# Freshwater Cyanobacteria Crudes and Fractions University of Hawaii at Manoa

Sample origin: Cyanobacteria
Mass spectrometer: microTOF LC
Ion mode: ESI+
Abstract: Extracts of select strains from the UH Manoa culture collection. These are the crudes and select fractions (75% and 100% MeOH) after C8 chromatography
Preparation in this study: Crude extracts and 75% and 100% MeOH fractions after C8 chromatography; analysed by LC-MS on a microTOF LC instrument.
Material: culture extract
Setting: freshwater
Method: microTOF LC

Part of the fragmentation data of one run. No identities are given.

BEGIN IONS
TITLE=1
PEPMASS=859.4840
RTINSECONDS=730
264.9648 26
282.9771 63
300.9752 15
313.2699 23
317.1726 11
359.0218 12
405.1527 12
436.9319 11
560.1962 16
577.2329 69
578.2233 24
579.2374 14
595.2406 24
596.2477 12
597.2419 20
603.2315 13
604.2414 22
619.2449 11
621.2581 23
629.4139 12
644.9899 11
663.0358 11
674.0292 17
731.2592 12
736.9650 12
856.4572 11
857.4704 46
859.4861 100
END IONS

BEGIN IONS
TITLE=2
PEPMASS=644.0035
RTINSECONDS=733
281.0179 25
356.8016 31
433.4345 26
440.0554 33
475.4682 26
478.3637 35
487.7365 28
496.2057 35
498.0960 26
499.2206 30
502.1161 30
503.7314 26
504.5330 25
506.7337 26
516.4137 28
521.8759 25
522.6917 25
523.1727 25
531.7371 26
541.4681 35
548.8204 28
551.2274 33
551.4819 28
562.6907 26
571.0076 26
626.0121 36
627.7678 27
644.0046 100
END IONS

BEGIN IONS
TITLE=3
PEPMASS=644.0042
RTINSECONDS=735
228.9392 21
301.0906 23
304.8187 21
330.0266 21
380.1705 22
466.7929 21
471.0583 21
472.0827 23
484.0690 22
490.4150 24
504.7621 23
505.4784 31
510.1902 23
512.4099 21
521.9341 31
524.2523 22
525.4351 22
533.0903 26
537.0125 22
537.7957 28
549.0146 30
557.7570 26
562.5093 27
566.5077 28
584.8607 28
591.6129 22
595.0952 22
644.0119 100
END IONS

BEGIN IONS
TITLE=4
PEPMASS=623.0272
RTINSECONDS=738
245.9327 6
247.9281 6
254.9274 6
267.9496 6
268.9155 7
269.9274 8
274.9268 6
287.9441 11
289.9382 12
309.9546 6
329.9514 7
331.9518 22
351.9573 15
352.9465 8
373.9655 8
380.9042 6
393.9636 28
413.9712 11
415.9738 10
455.9843 11
457.9825 7
475.9927 27
477.9864 15
539.9989 100
541.0053 22
558.0044 34
602.0331 6
623.0264 95
END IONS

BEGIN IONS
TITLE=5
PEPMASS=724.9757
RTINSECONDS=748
441.2731 9
463.4797 9
485.7676 9
495.2548 12
505.4211 11
519.6647 8
538.8754 10
562.0099 8
582.0061 23
583.0221 18
587.7007 10
602.0137 18
603.8979 8
632.0394 10
637.9507 18
654.1692 8
663.9343 10
675.2048 9
681.9455 15
682.9548 10
683.9302 22
685.9323 10
701.9592 100
702.9553 23
703.9606 52
711.9405 32
712.9626 9
713.9565 14
END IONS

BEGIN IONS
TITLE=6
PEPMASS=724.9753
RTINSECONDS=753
332.9281 10
393.9529 10
434.0984 11
496.1205 12
524.7632 10
532.2811 14
537.9175 16
556.7639 11
558.2991 12
566.2650 11
582.0236 29
589.7269 12
594.0693 12
602.0267 17
624.0838 12
636.2131 11
637.9570 13
644.9899 11
647.9397 13
681.9395 17
683.9371 17
685.9392 21
701.9584 100
702.9528 12
703.9539 72
704.9613 11
711.9562 31
712.9371 14
END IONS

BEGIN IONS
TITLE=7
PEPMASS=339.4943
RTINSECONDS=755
158.9610 20
198.9308 22
198.9835 19
201.0442 16
214.9521 21
234.9426 17
240.9805 35
249.8914 17
251.8731 22
260.8873 22
272.9236 27
276.9131 49
277.9165 28
278.9108 31
294.9139 100
295.9117 39
296.9075 36
298.9455 35
301.9208 17
305.8941 17
312.9215 23
313.2055 20
313.9114 38
314.9211 77
316.9212 31
318.9233 18
319.9259 18
328.8696 18
END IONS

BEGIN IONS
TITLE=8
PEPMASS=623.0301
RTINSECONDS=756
228.9110 4
245.9412 8
267.9355 7
268.9838 5
269.9308 9
274.9310 8
288.9350 5
289.9394 7
291.9386 11
311.9469 5
331.9472 11
333.9529 8
351.9533 10
352.9384 5
393.9649 31
396.9457 5
411.9755 5
413.9715 14
415.9645 10
416.9609 5
455.9838 21
457.9788 5
475.9842 18
477.9870 24
540.0002 100
541.0061 6
558.0117 25
623.0286 92
END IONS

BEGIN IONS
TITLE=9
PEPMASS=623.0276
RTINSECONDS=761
186.9558 6
227.9251 8
245.9342 8
248.9115 7
265.9386 5
267.9484 6
269.9311 6
287.9467 7
289.9411 15
291.9395 6
292.9233 7
309.9449 11
329.9583 14
331.9540 22
351.9595 9
393.9659 27
395.9587 8
413.9743 12
415.9670 14
428.8541 7
455.9832 16
457.9860 5
475.9891 24
477.9881 27
478.9804 8
540.0003 92
558.0081 26
623.0264 100
END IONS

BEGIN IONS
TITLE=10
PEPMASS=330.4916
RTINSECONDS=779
164.0974 7
181.9088 13
188.9221 7
194.9094 12
209.8703 20
215.8946 9
227.8843 21
229.8758 17
237.8925 8
238.8823 8
245.8923 33
246.8839 7
249.9042 7
257.8942 9
258.8918 12
260.8546 9
263.0041 7
263.9015 100
264.9139 21
265.9018 14
270.8989 12
276.8977 7
281.9016 9
287.9023 8
288.8947 9
298.8825 18
306.8811 10
312.9297 7
END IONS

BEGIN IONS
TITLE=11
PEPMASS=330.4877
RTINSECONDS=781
209.8749 16
210.9522 8
227.8785 38
231.8905 7
232.9400 10
237.8767 38
245.8960 19
246.8942 7
247.8928 7
252.9466 6
255.8851 15
257.8913 9
260.9602 7
263.9037 100
264.9089 19
266.8914 9
269.8991 9
270.9080 8
276.8659 8
281.9150 15
288.8947 8
290.8957 19
298.9046 9
305.8929 9
307.8758 7
308.8833 7
312.3886 9
318.8665 9
END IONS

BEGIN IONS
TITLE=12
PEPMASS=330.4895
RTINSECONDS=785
184.9305 17
204.8857 10
209.8680 42
215.9159 15
227.8757 31
228.8910 19
234.8704 19
237.8765 27
238.8871 14
243.1583 10
245.8880 43
246.8928 26
248.0936 14
252.8554 14
255.8749 9
262.9901 9
263.1349 10
263.9041 100
264.8995 28
268.9052 15
270.9054 12
272.8815 17
281.9152 21
287.9016 31
298.8716 12
300.9027 12
307.0263 12
307.8982 14
END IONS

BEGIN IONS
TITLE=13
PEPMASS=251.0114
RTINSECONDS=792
174.0092 16
185.9288 10
198.9078 11
201.0714 8
203.9288 10
215.0270 14
216.0377 7
216.9227 21
217.0508 14
224.0084 10
234.9584 12
235.9895 24
236.9755 5
237.2307 7
237.9841 40
238.9857 15
251.0128 100
END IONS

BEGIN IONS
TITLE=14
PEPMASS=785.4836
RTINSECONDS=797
194.9961 48
236.9854 16
299.1913 14
347.2220 20
357.2473 23
360.2538 16
431.1947 24
456.2077 22
469.1926 16
489.2531 15
489.3570 13
500.7744 13
569.5008 18
573.4880 34
575.5281 18
576.4849 15
595.4618 23
596.4742 24
611.4597 100
612.4628 26
613.4725 57
614.4698 25
622.7629 16
685.3301 14
767.4804 39
768.4778 35
769.4907 31
783.4739 36
END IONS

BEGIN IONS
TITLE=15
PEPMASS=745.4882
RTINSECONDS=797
239.2281 22
255.8851 9
261.2254 7
265.0618 10
270.0877 9
275.1926 8
299.2354 8
311.2518 7
313.2766 32
317.2440 11
335.2563 17
394.2567 11
434.2180 14
453.9095 12
455.2551 9
504.2182 8
552.5005 9
552.9201 9
571.4659 15
572.4757 7
573.4828 100
574.4918 47
575.4938 100
576.4999 36
577.5170 8
727.2375 8
736.4635 8
743.4551 9
END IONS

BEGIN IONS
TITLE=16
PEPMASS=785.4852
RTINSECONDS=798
176.9903 14
184.0646 39
195.0028 51
313.2713 19
329.0200 13
332.2191 16
437.1986 17
513.7097 14
564.8705 12
573.4846 42
591.4814 12
593.4482 15
595.4679 32
596.4769 21
597.4764 14
610.4639 13
611.4609 73
612.4590 37
613.4708 100
614.4766 38
615.4771 15
765.4530 18
767.4677 98
768.4693 79
769.4929 36
783.4655 64
783.6390 12
785.4784 52
END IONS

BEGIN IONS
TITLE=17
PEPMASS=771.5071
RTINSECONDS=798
85.0163 20
194.9939 43
265.2382 19
269.0239 19
301.2124 23
307.1046 19
325.1809 21
339.2739 21
365.2193 19
413.1990 17
436.0797 30
481.2683 18
489.2583 19
493.1576 24
575.5018 56
576.5034 49
577.5147 57
599.4819 19
601.4680 35
605.1677 21
618.5070 19
644.0029 19
663.2495 22
670.4760 19
742.7565 19
767.4306 22
769.4908 100
771.5042 35
END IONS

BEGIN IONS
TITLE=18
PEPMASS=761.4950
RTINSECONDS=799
184.0712 21
194.9984 20
195.1409 12
241.1942 14
273.1238 16
277.2030 31
291.9364 13
297.2498 16
313.2697 13
314.2618 16
329.1357 13
349.2443 26
460.1920 14
467.3579 15
548.4584 14
573.4860 14
575.4912 13
587.4537 22
588.4651 25
589.4763 100
590.4742 61
591.4866 46
631.1265 13
635.6185 16
672.4220 16
741.4471 15
758.5571 23
759.5681 16
END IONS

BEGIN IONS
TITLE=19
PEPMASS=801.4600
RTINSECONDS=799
198.9708 21
304.6741 28
310.1731 27
313.2652 25
314.2761 29
324.9510 21
333.1646 21
351.1803 30
373.2176 23
415.2618 26
447.7917 30
450.2095 21
467.2064 43
473.1638 21
489.2401 33
501.3167 29
507.3578 23
527.2195 22
547.4626 31
629.4675 100
630.4701 35
702.5081 29
736.4116 30
766.5892 24
768.4965 29
798.4197 33
798.6152 22
801.4659 56
END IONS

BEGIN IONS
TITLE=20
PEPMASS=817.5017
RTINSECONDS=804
181.1616 12
182.1841 12
184.0690 29
240.8676 12
313.2690 44
339.3080 17
353.2649 17
376.2285 19
393.8012 15
425.2850 16
480.2620 20
539.2733 36
565.3073 13
575.3268 14
577.5119 33
579.3571 12
580.2760 16
589.4525 12
591.4948 100
592.5023 47
636.4706 15
644.4985 14
645.4990 12
741.8708 12
755.4929 14
814.4730 14
814.5978 21
817.4922 37
END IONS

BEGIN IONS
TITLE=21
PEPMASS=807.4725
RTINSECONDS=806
198.9715 31
212.1576 7
216.9851 7
230.1078 8
232.9887 8
283.2559 7
313.2681 10
323.1953 7
339.1917 16
341.1905 23
406.1672 7
435.9200 9
439.8684 8
479.2009 10
481.3103 7
511.2386 14
529.2503 9
539.2604 11
574.4861 8
576.4963 8
577.5000 7
628.3591 8
640.7394 10
706.4334 8
779.5274 8
789.5104 11
805.4510 32
807.4684 100
END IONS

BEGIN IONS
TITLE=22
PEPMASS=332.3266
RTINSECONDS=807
132.8824 9
240.0274 3
240.1558 4
240.2664 21
241.2635 16
268.8529 8
276.1875 12
287.1422 6
293.1467 6
296.3313 6
332.3247 100
END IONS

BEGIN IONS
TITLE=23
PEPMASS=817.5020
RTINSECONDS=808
184.0693 12
185.0779 11
231.0662 12
313.2698 32
356.2721 12
371.2285 12
406.2315 11
437.3052 12
475.2182 11
487.2863 18
529.2604 12
537.2435 16
538.2602 26
539.2584 22
571.2668 16
589.5034 15
591.4885 100
592.4872 29
593.4763 18
621.0620 12
643.4866 13
645.5245 15
650.9615 13
661.3466 15
739.5460 16
767.5249 14
815.4713 21
817.5097 39
END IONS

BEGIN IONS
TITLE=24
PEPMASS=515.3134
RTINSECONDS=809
238.1349 7
264.1804 9
292.0890 9
294.2391 5
335.2702 6
352.8153 9
355.1420 4
360.8469 5
363.8319 6
376.3027 6
408.1481 6
414.9891 8
431.3007 7
437.3052 5
443.1768 7
458.3206 5
473.2609 8
475.2182 6
476.8594 4
481.2124 4
499.3569 7
501.3738 7
506.3389 11
512.3283 11
512.4601 4
513.2474 10
513.4077 16
515.3195 100
END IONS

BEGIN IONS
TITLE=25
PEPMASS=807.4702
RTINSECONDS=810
176.9818 11
194.9968 14
198.9730 45
313.2677 14
317.2408 10
318.2408 8
341.2118 12
342.2169 8
368.1734 7
437.2013 19
453.1630 11
471.2799 8
537.5890 7
573.4680 10
584.7377 8
591.5059 9
644.3104 9
666.3724 9
671.3842 8
728.3554 9
745.9044 10
762.7113 8
779.4582 10
796.8328 8
804.5069 8
804.7518 9
805.4713 29
807.4756 100
END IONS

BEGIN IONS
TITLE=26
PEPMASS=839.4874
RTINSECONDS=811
230.9886 8
270.9789 10
313.2707 12
378.2442 8
379.2739 12
429.2908 6
498.2812 7
504.0036 9
562.2168 7
569.3183 6
579.2750 7
583.2496 31
584.2640 7
589.4877 8
615.4952 14
617.5015 100
618.5104 17
637.8705 9
641.9664 6
735.3864 6
767.2601 9
775.3811 9
803.8841 7
829.5148 7
835.5606 10
835.6976 7
837.4956 13
839.4883 79
END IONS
